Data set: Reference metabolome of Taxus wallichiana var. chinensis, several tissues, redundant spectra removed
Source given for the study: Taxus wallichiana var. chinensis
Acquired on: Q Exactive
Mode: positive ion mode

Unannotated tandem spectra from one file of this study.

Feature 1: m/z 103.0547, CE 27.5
(51.024 1)
(53.040 3)
(57.034 1)
(59.061 1)
(60.021 2)
(60.045 1)
(75.045 1)
(77.039 2)
(85.029 1)
(88.016 1)
(95.050 13)
(103.055 100)

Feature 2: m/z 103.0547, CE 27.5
(51.024 1)
(53.040 3)
(59.061 1)
(77.039 2)
(95.050 12)
(103.055 100)

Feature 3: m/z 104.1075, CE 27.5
(58.066 1)
(59.074 1)
(60.082 18)
(104.107 100)

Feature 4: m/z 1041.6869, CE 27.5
(86.097 24)
(104.107 69)
(125.000 12)
(184.073 100)
(478.332 1)
(496.340 16)
(528.346 1)
(546.355 16)
(599.447 1)
(649.457 1)
(1041.688 60)

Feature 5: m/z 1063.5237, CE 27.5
(93.071 2)
(105.070 2)
(107.086 2)
(109.101 2)
(119.086 4)
(121.101 2)
(131.086 2)
(133.101 5)
(143.086 2)
(145.101 2)
(155.086 2)
(157.101 5)
(159.117 2)
(169.101 3)
(171.117 6)
(173.133 3)
(181.101 2)
(183.117 3)
(185.132 3)
(195.117 2)
(197.133 3)
(207.117 4)
(209.133 4)
(221.133 7)
(237.163 2)
(248.156 4)
(253.195 2)
(263.179 9)
(281.190 8)
(299.200 4)
(341.211 2)
(381.205 2)
(423.214 7)
(461.255 2)
(483.235 100)
(543.257 61)

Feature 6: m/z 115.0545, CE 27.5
(59.050 1)
(70.066 1)
(73.077 4)
(74.061 5)
(115.055 100)

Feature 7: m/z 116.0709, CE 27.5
(70.066 100)
(116.071 25)

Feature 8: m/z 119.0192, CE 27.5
(58.999 2)
(59.999 8)
(78.010 2)
(83.015 69)
(100.025 2)
(101.009 42)
(101.026 100)
(119.019 81)

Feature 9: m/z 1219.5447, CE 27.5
(109.065 1)
(119.085 2)
(131.086 2)
(143.086 1)
(145.101 2)
(157.101 1)
(169.101 3)
(179.085 4)
(181.100 2)
(183.117 1)
(187.112 1)
(191.085 1)
(192.093 2)
(193.101 4)
(195.117 5)
(197.096 2)
(206.109 7)
(211.148 3)
(221.132 23)
(237.128 1)
(239.143 14)
(261.125 1)
(279.174 4)
(297.185 4)
(299.165 2)
(315.196 1)
(321.146 32)
(339.157 2)
(357.206 1)
(379.188 3)
(381.167 27)
(439.209 8)
(499.229 19)
(503.203 5)
(561.242 2)
(621.267 100)

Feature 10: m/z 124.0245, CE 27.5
(56.966 4)
(78.034 4)
(80.050 49)
(82.015 4)
(83.015 28)
(96.045 37)
(100.025 26)
(101.009 54)
(101.025 87)
(107.032 7)
(108.899 4)
(119.019 100)
(119.036 18)

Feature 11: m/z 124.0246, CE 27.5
(56.965 4)
(82.014 15)
(83.015 78)
(100.025 21)
(101.009 54)
(101.026 100)
(108.035 3)
(118.035 3)
(119.019 60)
(119.036 14)

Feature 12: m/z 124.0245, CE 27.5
(80.050 4)
(82.015 19)
(83.015 76)
(96.053 16)
(100.025 30)
(101.009 41)
(101.025 100)
(119.019 51)
(119.036 19)

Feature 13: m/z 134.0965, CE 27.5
(56.433 1)
(72.124 1)
(73.521 1)
(134.096 100)

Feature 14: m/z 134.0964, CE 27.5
(83.905 1)
(91.054 1)
(92.177 1)
(134.096 100)

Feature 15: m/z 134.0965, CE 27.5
(54.285 2)
(55.458 2)
(61.425 1)
(68.015 2)
(106.364 2)
(134.096 100)

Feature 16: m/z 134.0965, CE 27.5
(60.033 2)
(73.829 1)
(118.407 2)
(134.096 100)

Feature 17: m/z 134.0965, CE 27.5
(91.055 2)
(117.995 1)
(134.097 100)

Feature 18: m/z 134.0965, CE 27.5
(54.758 2)
(64.784 2)
(77.615 2)
(96.934 2)
(112.442 2)
(130.203 2)
(134.097 100)

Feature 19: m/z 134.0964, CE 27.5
(91.055 3)
(118.065 1)
(134.097 100)

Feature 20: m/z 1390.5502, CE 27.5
(105.034 58)
(109.065 4)
(123.044 3)
(145.065 4)
(181.102 4)
(183.080 4)
(193.101 4)
(195.117 5)
(207.117 4)
(209.132 3)
(219.117 4)
(221.096 3)
(223.112 6)
(235.112 4)
(237.127 7)
(241.122 5)
(247.112 3)
(249.127 3)
(253.122 4)
(261.127 4)
(265.122 8)
(279.138 5)
(283.133 5)
(295.132 6)
(307.132 6)
(313.143 12)
(325.143 15)
(343.154 5)
(367.154 3)
(385.164 7)
(445.186 12)
(507.202 3)
(549.212 11)
(609.233 18)
(669.254 22)
(704.291 100)

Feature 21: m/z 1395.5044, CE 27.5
(105.034 4)
(529.184 1)
(589.204 3)
(649.226 14)
(709.246 100)

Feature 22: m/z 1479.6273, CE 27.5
(103.055 3)
(105.034 2)
(105.070 2)
(119.086 1)
(129.070 9)
(131.049 8)
(131.085 2)
(141.070 2)
(143.085 3)
(157.101 1)
(165.070 2)
(169.101 3)
(178.078 2)
(179.085 11)
(181.101 2)
(183.117 2)
(191.086 5)
(192.093 5)
(193.101 8)
(195.118 4)
(206.109 17)
(211.149 1)
(219.117 1)
(221.133 34)
(239.143 8)
(279.174 6)
(297.184 1)
(303.134 2)
(363.157 1)
(451.191 6)
(451.244 1)
(511.208 11)
(569.249 5)
(629.180 1)
(629.273 21)
(751.309 100)

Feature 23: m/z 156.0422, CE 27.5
(68.902 1)
(74.097 14)
(90.043 1)
(96.969 1)
(112.053 14)
(130.063 11)
(156.042 100)

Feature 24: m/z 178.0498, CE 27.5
(132.081 1)
(136.039 1)
(178.050 100)

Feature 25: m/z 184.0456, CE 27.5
(82.998 4)
(83.999 1)
(101.009 53)
(102.009 13)
(119.019 100)
(120.020 16)
(124.024 5)
(125.025 10)
(137.030 13)
(142.035 31)
(143.036 51)
(160.046 3)
(161.030 18)
(161.046 10)
(179.040 9)
(184.046 1)

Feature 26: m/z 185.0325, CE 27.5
(60.980 12)
(87.889 13)
(103.007 18)
(120.020 14)
(121.017 23)
(144.032 100)
(180.099 13)

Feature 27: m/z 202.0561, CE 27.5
(82.998 2)
(101.009 50)
(119.019 100)
(124.024 12)
(137.030 12)
(142.035 47)
(143.019 3)
(143.036 1)
(160.045 7)
(161.029 42)
(179.040 28)
(184.045 2)
(202.055 1)

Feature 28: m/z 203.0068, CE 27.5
(101.009 4)
(102.009 8)
(119.019 8)
(120.020 16)
(138.031 1)
(138.964 13)
(139.024 1)
(142.035 1)
(143.036 8)
(156.975 61)
(157.034 4)
(161.030 4)
(161.980 12)
(162.031 8)
(162.043 2)
(171.002 2)
(174.985 17)
(179.991 100)
(180.040 5)
(185.030 1)
(198.001 29)
(203.007 1)

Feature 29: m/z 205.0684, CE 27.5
(101.008 2)
(118.881 1)
(119.019 1)
(205.069 100)

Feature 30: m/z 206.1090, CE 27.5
(71.001 2)
(142.035 3)
(191.085 36)
(206.109 100)
